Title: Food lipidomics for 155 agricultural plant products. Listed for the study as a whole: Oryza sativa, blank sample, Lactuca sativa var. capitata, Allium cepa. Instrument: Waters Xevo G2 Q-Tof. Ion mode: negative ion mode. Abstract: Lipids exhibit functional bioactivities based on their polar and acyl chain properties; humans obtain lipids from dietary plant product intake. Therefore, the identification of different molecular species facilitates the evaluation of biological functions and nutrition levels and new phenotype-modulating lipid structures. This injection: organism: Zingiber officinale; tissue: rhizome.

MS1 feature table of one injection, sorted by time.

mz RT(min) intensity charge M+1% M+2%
160.842 0.83 7.6e2 - - -
432.258 0.83 6.1e2 - - -
450.129 0.83 1.7e2 - - -
193.089 0.84 6.7e2 - - -
503.231 0.84 2.5e2 - - -
142.881 0.84 2.1e2 - - -
127.112 0.85 3.4e2 - - -
150.066 0.85 2.8e2 - - -
613.312 0.85 2.4e2 - - -
486.043 0.87 5.0e2 1 30 -
274.130 0.87 4.9e2 - - -
469.225 0.87 3.1e2 - - -
261.145 0.87 2.9e2 - - -
485.059 0.87 2.8e2 - - -
134.863 0.87 2.2e2 - - -
313.235 0.88 4.5e2 - - -
391.175 0.88 2.4e2 - - -
484.042 0.90 8.2e2 - - -
291.196 0.90 7.4e2 - - -
736.210 0.90 2.6e2 - - -
405.250 0.90 2.3e2 - - -
132.868 0.90 2.2e2 - - -
737.227 0.90 2.0e2 - - -
265.145 0.91 7.3e2 - - -
487.323 0.91 4.1e2 - - -
506.258 0.91 4.0e2 - - -
565.318 0.91 3.2e2 - - -
255.819 0.91 3.1e2 - - -
374.229 0.91 3.1e2 - - -
263.165 0.92 7.6e2 - - -
292.165 0.92 4.6e2 - - -
239.074 0.92 3.0e2 - - -
256.953 0.92 3.0e2 - - -
433.274 0.93 6.2e2 - - -
540.051 0.93 4.2e2 - - -
439.252 0.93 3.2e2 - - -
164.836 0.93 2.8e2 - - -
197.809 0.93 2.4e2 - - -
387.179 0.94 8.4e2 - - -
431.259 0.94 5.9e2 - - -
322.716 0.94 2.1e2 - - -
445.264 0.95 2.8e2 - - -
449.986 0.96 5.1e2 - - -
512.009 0.96 3.6e2 - - -
195.813 0.96 3.5e2 - - -
620.136 0.96 3.5e2 - - -
318.183 0.96 2.6e2 - - -
255.825 0.97 4.7e2 - - -
107.030 0.97 3.7e2 - - -
584.308 0.97 3.4e2 - - -
182.836 0.97 2.9e2 - - -
309.209 0.97 2.0e2 - - -
441.268 0.98 7.1e2 - - -
712.204 0.98 2.3e2 - - -
155.106 0.99 3.9e2 - - -
451.980 0.99 3.3e2 - - -
634.142 0.99 3.0e2 - - -
298.217 0.99 2.1e2 - - -
627.305 0.99 2.1e2 - - -
587.356 0.99 1.9e2 - - -
404.248 0.99 6.7e2 - - -
620.125 0.99 3.2e2 - - -
576.075 0.99 3.0e2 - - -
178.980 0.99 2.0e2 - - -
265.149 1.00 6.8e2 - - -
496.048 1.00 3.5e2 - - -
206.975 1.02 2.1e2 - - -
433.278 1.03 6.3e2 - - -
510.005 1.03 4.9e2 - - -
313.238 1.03 3.6e2 - - -
109.041 1.04 5.4e2 - - -
411.232 1.04 3.3e2 - - -
573.159 1.04 3.2e2 - - -
298.157 1.04 2.6e2 - - -
567.324 1.04 2.4e2 - - -
119.050 1.04 2.2e2 - - -
576.097 1.04 1.8e2 - - -
293.179 1.05 3.4e2 - - -
627.318 1.06 4.9e2 - - -
482.076 1.06 2.6e2 - - -
297.153 1.07 8.0e2 - - -
210.951 1.07 5.0e2 - - -
162.841 1.08 5.0e2 - - -
387.237 1.09 7.8e2 - - -
347.223 1.09 7.7e2 - - -
447.290 1.09 7.2e2 - - -
175.040 1.09 4.8e2 - - -
187.863 1.09 3.4e2 - - -
164.838 1.09 2.8e2 - - -
577.276 1.11 7.8e2 - - -
135.038 1.11 6.6e2 - - -
319.195 1.11 5.3e2 - - -
174.017 1.11 5.1e2 - - -
679.222 1.11 4.6e2 - - -
649.331 1.11 3.9e2 - - -
318.177 1.11 3.0e2 - - -
434.018 1.11 2.9e2 - - -
379.043 1.11 2.6e2 - - -
414.180 1.11 2.0e2 - - -
408.041 1.11 2.0e2 - - -
